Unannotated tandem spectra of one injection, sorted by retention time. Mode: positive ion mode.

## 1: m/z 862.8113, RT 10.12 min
strong (>30%): 293.0966 319.0933 376.1148 668.2050
medium (5-30%): 320.0956 377.1168 378.1094 650.1957 669.2053 670.2028

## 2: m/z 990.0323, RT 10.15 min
strong (>30%): 171.1385 321.1539
medium (5-30%): 161.0811 172.1424 189.1483 271.1172 289.1277 303.1433 322.1565 349.2211

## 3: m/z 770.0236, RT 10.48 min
strong (>30%): 219.2108 237.2214 255.2318 311.2579 329.2677
medium (5-30%): 238.2246 293.2471 465.3938 479.4090 565.4818

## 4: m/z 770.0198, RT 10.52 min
strong (>30%): 219.2106 237.2207 255.2312 311.2578 329.2682 465.3919
medium (5-30%): 293.2473 479.4073 547.4713 565.4800

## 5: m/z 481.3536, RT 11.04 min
strong (>30%): 319.0930
medium (5-30%): 320.0959 321.0894
weak (<5%): 348.1179

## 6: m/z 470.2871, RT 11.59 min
strong (>30%): 470.2869
medium (5-30%): 321.0894 322.0919 341.2062 342.2072 448.3048 449.3072 465.1610 467.1602
weak (<5%): 319.0927

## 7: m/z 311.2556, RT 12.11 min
strong (>30%): 293.0775
medium (5-30%): 208.9839 209.9912 222.9997 237.0148 251.0304 265.0822 294.0805
weak (<5%): 210.9985 295.0738

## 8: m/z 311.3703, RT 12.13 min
strong (>30%): 293.0779
medium (5-30%): 208.9839 209.9914 210.9989 222.9992 237.0153 251.0310 294.0803 295.0738
weak (<5%): 265.0824

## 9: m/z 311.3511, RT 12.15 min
strong (>30%): 293.0779
medium (5-30%): 208.9839 209.9913 210.9992 222.9992 237.0142 294.0802 295.0734
weak (<5%): 251.0300 265.0827

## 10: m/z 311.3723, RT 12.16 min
strong (>30%): 293.0776
medium (5-30%): 208.9841 209.9917 210.9995 222.9993 237.0152 251.0300 265.0828 294.0798 295.0732

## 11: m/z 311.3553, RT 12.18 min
strong (>30%): 293.0776
medium (5-30%): 208.9838 209.9911 210.9993 222.9995 237.0156 251.0309 265.0816 294.0800 295.0738

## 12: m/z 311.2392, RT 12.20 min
strong (>30%): 293.0774
medium (5-30%): 208.9843 209.9909 210.9990 222.9990 237.0147 251.0300 265.0836 294.0807 295.0764

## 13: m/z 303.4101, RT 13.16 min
strong (>30%): 173.1327 175.1486 244.6190

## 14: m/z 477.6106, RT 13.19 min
strong (>30%): 303.2312 432.3109 433.3130
medium (5-30%): 175.1480 304.2353 434.3147 454.2915
weak (<5%): 449.3356 455.2971 460.7726

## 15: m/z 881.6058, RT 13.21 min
strong (>30%): 303.2318 454.2930
medium (5-30%): 304.2346 432.3109 433.3132 451.2827 455.2952
weak (<5%): 156.1027 451.7859

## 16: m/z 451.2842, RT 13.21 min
strong (>30%): 303.2318
medium (5-30%): 156.1042 175.1487 304.2356 325.2129 341.1777 359.1873 432.3107 433.3207 451.2850

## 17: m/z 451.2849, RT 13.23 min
strong (>30%): 303.2319 432.3115
medium (5-30%): 175.1491 304.2346 325.2140 341.1793 433.3150 434.3147 451.2879
weak (<5%): 147.1183

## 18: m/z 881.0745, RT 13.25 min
strong (>30%): 303.2320 454.2926
medium (5-30%): 304.2350 432.3104 433.3140 455.2950
weak (<5%): 156.1030 434.3148 451.2837

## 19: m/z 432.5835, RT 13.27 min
strong (>30%): 303.2319
medium (5-30%): 175.1489 285.2238 304.2349
weak (<5%): 147.1177 148.1220 156.1029 201.1656 229.1913 263.1992

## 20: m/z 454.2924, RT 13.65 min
strong (>30%): 454.2913
medium (5-30%): 325.2138

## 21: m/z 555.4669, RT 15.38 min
strong (>30%): 555.4658
medium (5-30%): 351.2789

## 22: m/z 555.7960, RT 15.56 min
strong (>30%): 351.2811 385.2315

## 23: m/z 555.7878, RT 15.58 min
strong (>30%): 351.2790 352.2804
medium (5-30%): 371.2195

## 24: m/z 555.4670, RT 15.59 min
strong (>30%): 351.2794 555.4670
medium (5-30%): 352.2820

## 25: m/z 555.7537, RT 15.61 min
strong (>30%): 351.2793 352.2823
medium (5-30%): 353.2838

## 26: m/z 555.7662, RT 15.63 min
strong (>30%): 351.2795
medium (5-30%): 352.2823
weak (<5%): 147.0941 205.1960 353.2839

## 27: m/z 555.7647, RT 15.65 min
strong (>30%): 351.2791
medium (5-30%): 352.2825
weak (<5%): 205.1959 282.2785 353.2886

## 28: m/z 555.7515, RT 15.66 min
strong (>30%): 351.2790 352.2817
weak (<5%): 282.2792 313.2765 353.2834

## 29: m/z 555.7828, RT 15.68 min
strong (>30%): 351.2790
medium (5-30%): 352.2823
weak (<5%): 205.1943 353.2827 354.2882

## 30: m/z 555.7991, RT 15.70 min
strong (>30%): 351.2787
medium (5-30%): 352.2830
weak (<5%): 282.2782 353.2880

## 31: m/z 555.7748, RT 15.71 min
strong (>30%): 351.2801
medium (5-30%): 352.2826

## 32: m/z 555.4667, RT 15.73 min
strong (>30%): 351.2788 555.4654
medium (5-30%): 352.2827

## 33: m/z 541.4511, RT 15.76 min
strong (>30%): 541.4502
medium (5-30%): 337.2628

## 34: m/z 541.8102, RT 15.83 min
strong (>30%): 337.2632
medium (5-30%): 200.1313 338.2662

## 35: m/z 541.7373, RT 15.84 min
strong (>30%): 337.2634
medium (5-30%): 200.1305 205.1962 313.2761 338.2662 339.2695

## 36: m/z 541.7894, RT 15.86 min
strong (>30%): 337.2637 338.2657
medium (5-30%): 200.1311 313.2755 314.2776 331.2846 353.2675 524.3799 525.3745

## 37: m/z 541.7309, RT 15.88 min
strong (>30%): 337.2635
medium (5-30%): 200.1300 313.2738 331.2843 338.2675 353.2660 515.8986 524.3784 524.8810 525.3799

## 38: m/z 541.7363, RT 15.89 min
strong (>30%): 337.2635
medium (5-30%): 200.1314 313.2740 338.2653 350.2604 353.2661 359.2443 359.7430 524.3817 525.3818

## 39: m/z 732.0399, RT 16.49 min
strong (>30%): 304.2992 570.5223 588.5332 589.5371
medium (5-30%): 287.2736 362.3048 363.3081 552.5117 571.5254 590.5399

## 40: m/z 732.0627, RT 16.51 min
strong (>30%): 304.2999 570.5230 571.5275 588.5341 589.5372
medium (5-30%): 362.3048 363.3071 552.5117 590.5406 591.4960

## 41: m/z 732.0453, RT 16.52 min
strong (>30%): 570.5230 588.5331 589.5366
medium (5-30%): 287.2729 304.2993 305.3029 362.3054 552.5128 571.5272 590.5413

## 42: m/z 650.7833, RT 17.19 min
strong (>30%): 509.4920 510.4952
medium (5-30%): 268.2628 511.4988
weak (<5%): 211.2434 267.2690 269.2663 285.2773 383.2604

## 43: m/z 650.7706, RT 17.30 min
strong (>30%): 509.4922 510.4953
medium (5-30%): 268.2634 511.4986
weak (<5%): 211.2396 269.2648 285.2790 383.2528 636.5328

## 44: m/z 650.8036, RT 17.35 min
strong (>30%): 509.4920 510.4954
medium (5-30%): 268.2623 511.4984
weak (<5%): 207.2103 283.2627 285.2799 383.2563 636.5286

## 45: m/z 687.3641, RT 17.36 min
strong (>30%): 509.4917 547.5068 548.5095
medium (5-30%): 263.2315 279.2696 305.2840 306.2816 395.2525 549.5177 643.5072

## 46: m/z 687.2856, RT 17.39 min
strong (>30%): 547.5068 548.5107
medium (5-30%): 173.0205 249.2586 279.2700 305.2824 306.2810 395.2543 509.4913 643.5046

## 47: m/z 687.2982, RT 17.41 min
strong (>30%): 547.5073 548.5095
medium (5-30%): 279.2673 305.2825 307.2961 395.2556 509.4916 510.4952 549.5115 643.5032

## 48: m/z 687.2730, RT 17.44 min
strong (>30%): 547.5076 548.5109
medium (5-30%): 249.2567 279.2710 305.2836 395.2552 509.4892 510.4980 549.5137 643.5067

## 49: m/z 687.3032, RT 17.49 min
strong (>30%): 395.2538 547.5076 548.5101
medium (5-30%): 249.2569 279.2679 305.2838 306.2838 509.4904 549.5144 644.5047

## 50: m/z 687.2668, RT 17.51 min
strong (>30%): 395.2542 547.5063 548.5119
medium (5-30%): 247.2466 279.2675 305.2836 396.2574 509.4913 510.4936 643.5015

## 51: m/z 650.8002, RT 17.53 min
strong (>30%): 509.4915 510.4954
medium (5-30%): 268.2620 511.4976
weak (<5%): 211.2400 243.2318 283.2622 383.2557 426.2987

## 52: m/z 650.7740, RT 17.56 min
strong (>30%): 509.4920 510.4951
medium (5-30%): 268.2646 511.4977
weak (<5%): 211.2399 243.2311 267.2679 283.2609 383.2512 636.5324

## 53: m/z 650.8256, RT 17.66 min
strong (>30%): 509.4926 510.4949
medium (5-30%): 268.2632 511.4991
weak (<5%): 211.2439 267.2673 269.2693 283.2607 383.2547 426.2937

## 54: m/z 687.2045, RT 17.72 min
strong (>30%): 395.2541 547.5059
medium (5-30%): 279.2674 305.2834 396.2592 509.4926 510.4937 548.5103 549.5176 643.5073

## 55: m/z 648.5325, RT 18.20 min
strong (>30%): 509.4917 510.4941
medium (5-30%): 268.2647 269.2819 392.2875 605.4899 622.5125 623.5203 636.5330 648.5305

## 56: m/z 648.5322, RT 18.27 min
strong (>30%): 509.4919
medium (5-30%): 268.2633 269.2837 383.2558 510.4937 511.4964 605.4894 622.5129 636.5289 648.5301

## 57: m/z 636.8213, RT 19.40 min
strong (>30%): 269.2837 285.2782 593.4888 594.4935
medium (5-30%): 270.2882 365.2473 383.2549 495.5141 595.4958 622.5182

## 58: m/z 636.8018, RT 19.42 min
strong (>30%): 269.2835 593.4876
medium (5-30%): 270.2872 285.2782 286.2841 365.2442 383.2549 594.4907 595.4925 622.5114

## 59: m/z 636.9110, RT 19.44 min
strong (>30%): 269.2840 270.2869 285.2786 593.4876
medium (5-30%): 211.2418 241.2523 286.2820 365.2444 383.2544 594.4929

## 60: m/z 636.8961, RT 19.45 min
strong (>30%): 269.2836 285.2783 593.4885
medium (5-30%): 211.2426 270.2866 365.2451 383.2535 495.5125 594.4898 595.4956

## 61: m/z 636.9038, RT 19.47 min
strong (>30%): 269.2837 593.4877
medium (5-30%): 241.2535 270.2868 285.2783 286.2833 365.2462 383.2540 495.5106 594.4918

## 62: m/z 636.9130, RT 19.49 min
strong (>30%): 269.2834 593.4880
medium (5-30%): 211.2426 270.2865 285.2787 286.2806 365.2433 383.2545 495.5093 594.4915

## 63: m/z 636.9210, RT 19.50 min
strong (>30%): 269.2835 285.2779 593.4879
medium (5-30%): 211.2430 241.2535 270.2858 365.2442 383.2547 495.5119 594.4924

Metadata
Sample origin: Sorangium cellulosum
Mass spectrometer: maXis 4G
Study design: Method development for SPL-MS2, a data acquisition approach for LC-MS2 of myxobacterial extracts, compared with standard auto-MS2. Two Sorangium cellulosum strains were grown in several media, and extracts pooled from three biological replicates were measured in technical triplicate, together with medium blanks.
This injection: method: SPL-MS2; extract: culture extract; medium: M medium; strain: So ce38
Project: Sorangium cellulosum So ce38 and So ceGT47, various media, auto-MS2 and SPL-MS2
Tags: myxobacteria, Sorangium cellulosum, SPL-MS2
